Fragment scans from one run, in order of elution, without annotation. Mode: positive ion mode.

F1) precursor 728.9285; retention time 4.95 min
dominant [>70%] at m/z 728.9263.
major [30-70%] at m/z 215.1323.
minor [10-30%] at m/z 87.0432, 89.0578, 199.1344, 227.1370, 241.1965, 248.0994, 257.0537, 292.1925, 303.1742, 321.2422, 323.2678, 337.0493, 340.2476, 367.2016, 398.2244, 405.2086, 419.2227, 430.1062, 449.2211, 476.2215, 521.2888, 646.3496, 649.8773, 691.8940, 693.4587, 713.3807, 715.4293, 716.4085, 725.4166, 726.4149, 726.4479, 726.4900, 726.9424, 727.3858.

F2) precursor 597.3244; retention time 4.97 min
dominant [>70%] at m/z 597.3270.
minor [10-30%] at m/z 409.2196, 595.3382.
trace [<10%] at m/z 91.0776, 109.0996, 135.1158, 171.0992, 183.1012, 199.1381, 202.0935, 214.1679, 215.1256, 225.0830, 262.1362, 265.1858, 313.0687, 314.6828, 321.2393, 335.2225, 387.2437, 410.2276, 415.2492, 417.2428, 437.2136, 438.2215, 484.2968, 488.5391, 511.2471, 559.3519, 560.3469, 583.3309, 594.3279, 594.3715, 594.6061, 595.2824, 595.8113.

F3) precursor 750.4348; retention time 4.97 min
dominant [>70%] at m/z 750.4359.
minor [10-30%] at m/z 83.0476, 215.1255, 223.1325, 437.1861, 747.4575, 747.9229, 747.9507, 748.4008, 748.4423, 748.9094.
trace [<10%] at m/z 132.0672, 182.1317, 183.1120, 184.0851, 189.1118, 221.1352, 239.1681, 241.1797, 253.1490, 271.1950, 283.1957, 387.2357, 437.2481, 479.1496, 485.2892, 505.3006, 595.2402, 651.9108, 657.3560, 685.3350, 688.3804, 715.4366, 730.4358, 730.9110, 737.9228.

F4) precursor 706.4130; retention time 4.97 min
dominant [>70%] at m/z 706.4064.
major [30-70%] at m/z 215.1283, 704.4111.
minor [10-30%] at m/z 89.0565, 165.0937, 184.0746, 191.1436, 199.1336, 200.1366, 239.1613, 240.1655, 321.2397, 333.2025, 339.2396, 686.3494, 695.3840, 703.4305, 703.8781.
trace [<10%] at m/z 195.0838, 195.1024, 201.1153, 213.1473, 227.1306, 323.1949, 349.1599, 363.1690, 375.2018, 428.2115, 445.2178, 501.3581, 507.5823, 627.3683, 677.4084, 685.3818, 702.4311, 704.5105.

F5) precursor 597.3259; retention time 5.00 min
dominant [>70%] at m/z 597.3281.
minor [10-30%] at m/z 437.1904, 595.3448.
trace [<10%] at m/z 131.0401, 133.0991, 147.0705, 167.0624, 177.1033, 183.1029, 193.0860, 199.1307, 211.0899, 213.1247, 215.1272, 221.1383, 232.1103, 253.1413, 271.1797, 277.2236, 306.2487, 311.1781, 319.2476, 337.2130, 339.1468, 339.6985, 409.2198, 413.2299, 439.2114, 441.2589, 498.2831, 522.3043, 559.3713, 577.3680, 594.3154, 594.8183, 595.2493.

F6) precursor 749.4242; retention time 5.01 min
dominant [>70%] at m/z 437.1925.
minor [10-30%] at m/z 438.1980, 747.4584.
trace [<10%] at m/z 120.0873, 156.0133, 199.1309, 205.1489, 211.1364, 215.1299, 229.1739, 245.1409, 277.2198, 290.1952, 305.1175, 321.1670, 333.1568, 335.2160, 337.2369, 338.2465, 367.2995, 375.2087, 415.2146, 433.2623, 439.1656, 439.2093, 457.2236, 515.3192, 665.9884, 674.3889, 720.8401, 731.4426, 745.4457, 746.0460, 746.4377, 747.3682, 747.9150.

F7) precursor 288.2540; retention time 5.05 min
dominant [>70%] at m/z 106.0848, 288.2544.
major [30-70%] at m/z 88.0739.
minor [10-30%] at m/z 227.2015.
trace [<10%] at m/z 89.0789, 107.0877, 170.0774, 183.1751, 205.1944, 228.2047, 229.2097, 270.2434, 271.2484.

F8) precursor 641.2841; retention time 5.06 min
dominant [>70%] at m/z 335.2176, 641.2847.
major [30-70%] at m/z 227.1263, 453.1809.
minor [10-30%] at m/z 133.0826, 139.0462, 143.1025, 175.0742, 187.1303, 197.1163, 199.1301, 215.1300, 225.1536, 227.0628, 245.0686, 259.1541, 263.0802, 278.2194, 331.1868, 339.2538, 353.2365, 369.1939, 415.1632, 454.1855, 471.1902, 578.3674, 637.3379, 638.3715, 639.2818, 639.3528.
trace [<10%] at m/z 192.1406, 209.0465, 397.2284, 415.2361, 476.2899, 497.2785.

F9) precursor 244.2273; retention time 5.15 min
dominant [>70%] at m/z 244.2294.
minor [10-30%] at m/z 109.1030, 190.0900.
trace [<10%] at m/z 85.0601, 85.0979, 95.0861, 99.0794, 123.1128, 125.0969, 154.9987, 161.0666, 163.1302, 165.1290, 175.0733, 187.1512, 191.0214, 191.1677, 195.0967, 207.0966, 207.1410, 225.1890, 226.2153, 226.2776, 227.1907, 234.1454, 236.0919.

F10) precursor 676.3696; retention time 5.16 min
dominant [>70%] at m/z 215.1296, 673.3671, 676.3693.
major [30-70%] at m/z 363.2124, 519.2896, 674.4198.
minor [10-30%] at m/z 109.1025, 125.0919, 126.0999, 133.0836, 171.1160, 227.1240, 233.0731, 233.1448, 253.1488, 257.1317, 261.1589, 270.1401, 277.1018, 286.1134, 335.2188, 343.2030, 347.2075, 353.2672, 367.1696, 439.2697, 571.9694, 616.2459, 655.3641, 657.4573, 672.8892, 673.4157, 673.8734, 674.3548.

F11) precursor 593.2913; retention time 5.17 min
dominant [>70%] at m/z 575.2772, 591.3547.
major [30-70%] at m/z 590.3505, 593.2853.
minor [10-30%] at m/z 89.0582, 139.1114, 199.1320, 223.0719, 227.1281, 237.0911, 239.0727, 279.1521, 311.1266, 335.2226, 339.2479, 567.8375, 576.2878, 581.8416, 590.4133, 590.8466, 591.4178.
trace [<10%] at m/z 129.0722, 133.0847, 135.0481, 177.1017, 219.0820, 233.0627, 233.1423, 234.1022, 235.0751, 441.2327, 573.2658, 575.8184, 577.2412, 577.3129, 577.3796.

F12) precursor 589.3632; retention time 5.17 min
dominant [>70%] at m/z 587.3354.
major [30-70%] at m/z 87.0432, 335.2219, 383.2440.
minor [10-30%] at m/z 79.0532, 109.0963, 125.0615, 133.0842, 169.1253, 175.1437, 223.0810, 223.1186, 227.1595, 239.0676, 241.1478, 243.1699, 249.1496, 277.1026, 277.2154, 323.2581, 384.2407, 387.2620, 401.2462, 415.2354, 478.8173, 520.2860, 551.3326, 552.4012, 569.3263, 570.3527, 575.2753, 586.0356, 586.3248, 587.2786, 587.3878, 587.8395.

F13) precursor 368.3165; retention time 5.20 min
dominant [>70%] at m/z 368.3174.
major [30-70%] at m/z 106.0843.
trace [<10%] at m/z 88.0739, 95.0839, 102.0908, 106.0567, 121.1033, 139.1103, 149.1310, 156.0038, 207.1370, 210.1482, 219.1768, 227.9241, 228.1235, 245.1002, 260.1250, 263.2514, 266.0768, 268.1235, 303.1106, 307.2603, 318.1485, 321.0453, 330.1544, 343.0920, 346.2350, 347.9951, 350.3094, 351.2505, 351.3011, 353.1632, 355.1754, 358.1772, 359.9973.

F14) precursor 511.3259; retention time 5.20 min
dominant [>70%] at m/z 511.3225.
minor [10-30%] at m/z 81.0671, 133.0859, 167.0716, 239.1348, 239.1639, 279.1644, 399.2130, 437.2197, 477.3214, 509.2979.
trace [<10%] at m/z 81.0322, 89.0547, 137.0958, 151.0979, 177.1084, 219.1413, 251.1153, 271.1334, 315.1482, 337.1742, 354.1877, 367.1906, 373.1617, 375.2375, 376.1808, 378.1995, 400.7313, 409.2072, 474.2968, 490.2645, 495.3255, 500.2957, 508.2901, 508.3311, 509.3433.

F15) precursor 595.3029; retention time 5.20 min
dominant [>70%] at m/z 575.2813, 593.3317.
major [30-70%] at m/z 323.2675, 592.3624, 592.8520.
minor [10-30%] at m/z 81.0618, 89.0574, 109.1009, 133.0853, 160.1156, 161.0695, 165.1291, 181.0812, 183.0775, 189.1183, 199.1356, 204.0895, 209.1195, 215.1227, 223.0762, 265.1535, 277.1500, 320.1396, 339.2598, 359.1495, 393.2304, 400.1632, 423.2206, 435.2422, 525.2595, 533.8073, 543.2986, 545.2897, 568.6546, 579.3242, 592.8160.

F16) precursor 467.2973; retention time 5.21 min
dominant [>70%] at m/z 467.2999.
trace [<10%] at m/z 95.0859, 97.1037, 109.1011, 113.0980, 117.0728, 133.0947, 137.0617, 148.0813, 153.0927, 160.9922, 161.0633, 167.0690, 199.1317, 211.0891, 211.1431, 247.0885, 258.2096, 261.1897, 271.1683, 275.2145, 284.1805, 291.1938, 294.2184, 299.0743, 325.2265, 327.1690, 337.1135, 360.7153, 365.0468, 372.2805, 405.2899, 423.1701, 431.1090, 452.2925, 465.2578.

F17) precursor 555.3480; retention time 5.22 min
dominant [>70%] at m/z 555.3486.
minor [10-30%] at m/z 304.1857, 539.3680, 552.3203, 553.2811, 553.3333.
trace [<10%] at m/z 83.0468, 91.0530, 133.0870, 153.0608, 179.1065, 215.0968, 227.1250, 231.0343, 231.1489, 233.1077, 239.1542, 253.2032, 281.1571, 309.1996, 312.1310, 327.2069, 374.1681, 383.2593, 415.9646, 429.2434, 430.2347, 453.9174, 457.8969, 461.5645, 499.3378, 519.3007, 526.3187, 536.2984, 552.2451, 553.3947.

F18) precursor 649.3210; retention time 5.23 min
dominant [>70%] at m/z 647.3557, 649.3218.
major [30-70%] at m/z 335.2214, 646.4214.
minor [10-30%] at m/z 133.0869, 145.1003, 163.1136, 169.1216, 199.1297, 215.1281, 241.1210, 245.1380, 247.1046, 321.2398, 336.2160, 347.1688, 380.1760, 401.1609, 451.2066, 461.2824, 491.2406, 555.3181, 589.3172, 602.8449, 613.4235, 633.8434, 646.3371, 646.8326, 647.3105, 647.4311.
trace [<10%] at m/z 137.0937, 171.1024, 302.1671, 307.2573, 390.1892, 619.8209.

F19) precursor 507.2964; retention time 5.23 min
dominant [>70%] at m/z 507.2920.
major [30-70%] at m/z 199.1289, 504.8092, 505.2653, 505.3071.
minor [10-30%] at m/z 80.0516, 85.0631, 163.1503, 165.0419, 165.1279, 187.0765, 207.1359, 231.1038, 235.1471, 244.0849, 273.0902, 277.2085, 292.1945, 293.1476, 295.1828, 320.1920, 321.8713, 329.1233, 351.1618, 367.2048, 415.6845, 424.1916, 450.3066, 463.2812, 465.7391, 469.3361, 486.5544, 487.3325, 504.3253, 504.5964, 505.3499.

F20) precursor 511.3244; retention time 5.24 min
dominant [>70%] at m/z 511.3261.
minor [10-30%] at m/z 509.3106.
trace [<10%] at m/z 126.0662, 135.0742, 187.0718, 188.1224, 199.1368, 206.1165, 215.2037, 219.1782, 221.1162, 231.1683, 241.1270, 255.1658, 257.0838, 263.2391, 278.2086, 286.0257, 298.1382, 299.2630, 329.1365, 371.2158, 385.2076, 391.1666, 400.2125, 435.2391, 441.3470, 462.3539, 475.2920, 477.3723, 491.3172, 491.9456, 493.0591, 493.2669, 508.3342, 509.5923.

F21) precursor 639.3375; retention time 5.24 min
dominant [>70%] at m/z 639.3442.
major [30-70%] at m/z 637.3236, 637.3685, 637.4229.
minor [10-30%] at m/z 125.0941, 131.0844, 133.0784, 159.1177, 177.1066, 186.1381, 196.1205, 199.1449, 221.1351, 223.1316, 225.1089, 225.1452, 231.0583, 265.1660, 323.2631, 339.2614, 431.2958, 449.2411, 452.2825, 477.2816, 494.3238, 509.2249, 514.2806, 532.2916, 555.3228, 566.8282, 608.5775, 635.8753, 636.3778, 636.4469, 636.8770, 637.7017.

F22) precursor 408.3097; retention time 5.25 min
dominant [>70%] at m/z 408.3105.
trace [<10%] at m/z 125.0914, 127.0372, 139.0393, 149.0518, 151.0604, 157.0015, 161.0561, 171.1059, 191.0972, 197.1900, 201.1474, 209.1320, 220.0972, 221.1487, 227.9790, 235.1265, 242.1105, 245.0477, 245.1396, 246.1384, 248.1685, 265.1166, 271.1333, 284.2461, 285.2651, 311.9537, 319.2290, 335.0956, 337.2116, 347.2548, 365.1750, 371.2568, 385.1630, 393.3527, 406.2685.

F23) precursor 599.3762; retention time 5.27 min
dominant [>70%] at m/z 599.3729.
minor [10-30%] at m/z 323.2592, 596.3442, 597.3564, 597.8336.
trace [<10%] at m/z 89.0623, 101.0612, 135.1154, 171.1137, 193.1123, 199.1292, 225.1612, 227.1167, 251.1544, 257.1389, 260.2060, 285.0233, 287.1405, 289.1605, 309.2030, 325.2518, 342.1623, 353.1550, 363.1602, 442.2343, 561.3870, 572.7974, 578.3345, 579.4293, 581.2515, 583.3265, 585.2837, 590.4988, 595.8411, 596.0056, 596.8292.

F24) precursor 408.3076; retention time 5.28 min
dominant [>70%] at m/z 408.3104.
minor [10-30%] at m/z 107.0773, 211.0960, 267.1292, 347.7107, 351.1365, 367.0002, 367.7109, 396.7387, 406.7099.
trace [<10%] at m/z 81.0660, 83.0858, 96.0895, 109.1011, 123.0358, 147.0692, 181.0524, 197.0877, 199.1492, 205.2337, 231.0779, 257.2076, 259.2077, 268.1077, 310.1712, 315.1875, 327.1376, 339.2220, 341.2303, 354.6564, 390.2320, 391.3345, 393.3391, 397.1422, 397.1992, 406.3578.

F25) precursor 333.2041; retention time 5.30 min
dominant [>70%] at m/z 333.2066.
minor [10-30%] at m/z 159.1190, 271.2036, 331.1774.
trace [<10%] at m/z 93.0641, 94.0737, 95.0847, 102.0241, 125.0876, 131.9533, 133.0992, 135.1210, 139.0752, 141.0872, 149.0546, 152.9764, 156.1332, 157.1023, 173.0848, 185.1285, 205.1793, 206.1525, 224.0788, 227.0335, 229.0900, 230.1557, 267.9438, 279.2227, 281.0503, 287.2023, 296.2126, 319.6631.

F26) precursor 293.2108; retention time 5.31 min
dominant [>70%] at m/z 293.2122.
minor [10-30%] at m/z 277.2153.
trace [<10%] at m/z 83.0833, 85.0266, 107.0461, 112.9869, 121.0991, 151.1073, 157.0549, 165.0082, 165.1049, 174.0570, 178.1334, 187.1092, 196.9922, 205.1162, 217.0749, 217.1550, 221.1950, 249.0446, 259.0694, 273.9232, 277.1679, 279.1024, 291.1976.

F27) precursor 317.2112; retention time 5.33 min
dominant [>70%] at m/z 317.2117.
trace [<10%] at m/z 81.0698, 101.0601, 120.0812, 121.1041, 131.0866, 135.1147, 149.0552, 149.0957, 157.1068, 174.0966, 197.0966, 197.1402, 199.1479, 201.1328, 205.1242, 212.1164, 215.1410, 217.1141, 229.1577, 253.1977, 256.0062, 256.1836, 261.1858, 264.2349, 268.1175, 271.2088, 274.1480, 276.1546, 279.2344, 282.2816, 299.2011, 300.2922, 301.0692, 307.1508, 315.2687.

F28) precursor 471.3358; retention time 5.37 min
dominant [>70%] at m/z 405.1579, 428.1769, 453.3377, 469.3215.
major [30-70%] at m/z 105.0741, 137.1298, 161.1306, 245.1530, 258.9990, 369.1416, 387.1494, 435.3222, 451.3125, 468.3367, 469.2540, 469.2883.
minor [10-30%] at m/z 138.1315, 146.0924, 157.1033, 171.1347, 190.1016, 225.1398, 245.1881, 249.1273, 280.1868, 325.2699, 406.1655, 411.3215, 423.1799, 437.3361, 443.3558, 451.1938, 451.3552, 454.3387, 455.3626, 468.2645.

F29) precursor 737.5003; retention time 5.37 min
dominant [>70%] at m/z 737.5051.
minor [10-30%] at m/z 133.0856, 215.1299, 734.4085, 734.9355, 735.4470.
trace [<10%] at m/z 89.0574, 90.0617, 133.1020, 134.1116, 180.1019, 183.1082, 187.1294, 199.1253, 201.0950, 221.1469, 225.1748, 233.1370, 253.1432, 259.1468, 273.1863, 299.1809, 347.1573, 354.2181, 367.1478, 371.2446, 394.2852, 405.2061, 411.2314, 423.1324, 524.7837, 634.7174, 639.3432, 712.9319, 733.9218, 734.7151.

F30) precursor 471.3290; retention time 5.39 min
dominant [>70%] at m/z 471.3250.
major [30-70%] at m/z 405.1601.
minor [10-30%] at m/z 369.1415, 453.3427, 468.3058, 469.3179.
trace [<10%] at m/z 83.0478, 107.0665, 125.0905, 127.1123, 155.1592, 163.0797, 174.0749, 175.1065, 222.9741, 228.1298, 233.0585, 233.1174, 258.1947, 308.1524, 317.1748, 351.1799, 352.1664, 369.1935, 379.4069, 387.1546, 404.2352, 407.2181, 410.1684, 421.3536, 423.1586, 428.1748, 429.1759, 461.7924, 469.2162, 469.2513.

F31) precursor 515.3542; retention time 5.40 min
dominant [>70%] at m/z 515.3555.
minor [10-30%] at m/z 513.3383.
trace [<10%] at m/z 89.0571, 117.0901, 127.0400, 137.0924, 156.0662, 157.1034, 160.1164, 177.1081, 179.0754, 189.0995, 197.0966, 199.1330, 205.1190, 222.0912, 280.1385, 281.2530, 297.2206, 325.2726, 336.2276, 351.2339, 359.6918, 364.2199, 382.2334, 413.2629, 457.2309, 461.1780, 479.2761, 482.3084, 512.2650, 512.3352, 512.7974, 513.1951, 513.2525, 513.2895.

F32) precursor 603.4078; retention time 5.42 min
dominant [>70%] at m/z 603.4037.
minor [10-30%] at m/z 215.1277, 600.3711, 601.3663.
trace [<10%] at m/z 89.0584, 109.0596, 133.0862, 155.1049, 165.0205, 171.1394, 177.1073, 180.0467, 201.1045, 203.1552, 207.1360, 227.1230, 240.1587, 254.1889, 277.1128, 288.1911, 319.2244, 322.1739, 333.1039, 339.2282, 340.2569, 345.2203, 351.1891, 415.2463, 419.2398, 425.3408, 502.1655, 550.8563, 582.3384, 588.3506, 589.3618, 599.3224.

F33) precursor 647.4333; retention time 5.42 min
dominant [>70%] at m/z 647.4335.
major [30-70%] at m/z 645.3569.
minor [10-30%] at m/z 171.1407, 199.1324, 215.1371, 333.2099, 335.2162, 643.8659, 645.4095.
trace [<10%] at m/z 83.0484, 89.0575, 102.0666, 107.0823, 133.0881, 142.0854, 171.1057, 177.1147, 181.0637, 226.1400, 232.1304, 242.1511, 276.2402, 296.2353, 303.1862, 334.3560, 337.2348, 369.2049, 390.2725, 439.2506, 466.2388, 547.2743, 627.4277, 639.8331, 644.0124, 644.2635, 644.3577.

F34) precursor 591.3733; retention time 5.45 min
dominant [>70%] at m/z 591.3715.
major [30-70%] at m/z 589.3369, 589.3938.
minor [10-30%] at m/z 171.1385, 410.3268, 429.3733, 557.3461, 588.3279, 588.8510.
trace [<10%] at m/z 125.0966, 133.0834, 147.1197, 149.1048, 193.1207, 205.1264, 207.0557, 215.0582, 225.1213, 227.1327, 245.1853, 253.1460, 271.1557, 275.1176, 281.1410, 285.0231, 293.2171, 329.1963, 348.1945, 401.2316, 405.2478, 422.2243, 531.1949, 556.3577, 575.2332, 575.3168, 588.4019.

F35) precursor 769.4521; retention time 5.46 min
dominant [>70%] at m/z 767.4649.
major [30-70%] at m/z 769.4556.
minor [10-30%] at m/z 175.0943, 199.1341, 215.1297, 293.2125, 321.2368, 765.4454, 766.4290, 766.5009, 766.9472.
trace [<10%] at m/z 131.0837, 165.0977, 189.1162, 217.1291, 223.1345, 231.1255, 333.4154, 365.1520, 393.2457, 396.1237, 403.2002, 415.2276, 418.2354, 427.7271, 433.2144, 464.2054, 473.2579, 664.8690, 682.3722, 691.8991, 706.3825, 708.4102, 738.8912, 739.4210, 758.4347.

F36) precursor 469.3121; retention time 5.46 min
dominant [>70%] at m/z 469.3136.
minor [10-30%] at m/z 81.0697, 83.0465, 147.1155, 165.1482, 281.1778, 311.1924, 313.1688, 317.6662, 325.2679, 327.1701, 367.1728, 433.1488, 440.2666, 449.2805, 451.2286, 451.3156, 467.2635, 467.3043.
trace [<10%] at m/z 99.0828, 124.9987, 139.0725, 183.0639, 183.1375, 189.1099, 199.1314, 232.1315, 269.1501, 320.2064, 330.2125, 334.1682, 355.2431, 424.2620, 433.3041, 448.2404, 460.5638.

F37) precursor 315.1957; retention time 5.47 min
dominant [>70%] at m/z 315.1966.
major [30-70%] at m/z 187.1118.
trace [<10%] at m/z 81.0678, 88.0741, 92.0545, 107.0809, 128.0597, 129.0695, 131.0852, 133.1013, 141.1251, 145.0677, 147.0760, 151.0395, 157.0653, 158.0671, 171.0812, 172.0868, 173.0965, 185.0264, 185.0963, 188.1147, 199.1127, 209.1306, 213.1271, 214.1276, 227.1422, 227.1852, 255.2328, 269.1882, 270.1971, 273.1453, 295.1304, 295.2167, 296.1378, 313.1780.

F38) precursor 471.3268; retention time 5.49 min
dominant [>70%] at m/z 471.3271.
minor [10-30%] at m/z 469.3146.
trace [<10%] at m/z 97.0991, 113.0989, 135.0834, 155.1103, 171.9650, 173.0826, 183.1127, 192.1016, 195.1203, 198.9142, 201.1267, 211.1231, 213.1417, 234.1411, 254.0771, 270.0929, 275.2007, 305.2132, 309.0532, 309.1077, 313.6754, 316.1976, 353.1945, 356.1445, 370.1568, 387.1529, 388.1464, 401.1987, 405.1687, 410.1767, 423.1674, 434.2804, 443.2678, 469.2845.

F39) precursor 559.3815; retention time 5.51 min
dominant [>70%] at m/z 559.3807.
minor [10-30%] at m/z 557.3616.
trace [<10%] at m/z 100.0479, 101.0548, 123.0834, 133.0862, 187.1201, 189.1604, 199.1315, 208.0808, 215.1404, 245.1349, 261.1249, 263.2126, 279.1341, 290.1612, 319.2320, 327.2800, 346.2127, 351.1889, 360.2071, 361.2361, 366.2060, 367.2186, 387.6791, 403.7026, 415.7471, 443.2355, 484.3111, 486.3051, 539.3511, 552.3011, 556.3491, 556.3984, 556.8290, 557.8182.

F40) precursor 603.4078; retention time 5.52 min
dominant [>70%] at m/z 603.4084.
minor [10-30%] at m/z 601.3920.
trace [<10%] at m/z 125.0961, 147.1144, 171.1089, 176.0803, 193.1212, 193.1930, 195.0994, 195.1209, 199.1382, 217.1040, 223.1418, 227.1230, 233.1073, 237.1280, 259.2055, 262.2253, 267.1544, 271.1546, 303.2063, 324.1922, 337.2341, 397.2146, 397.2662, 425.3312, 459.2809, 463.2672, 503.2823, 520.6324, 522.8165, 575.1713, 582.6844, 600.4146, 600.6545, 601.2994.
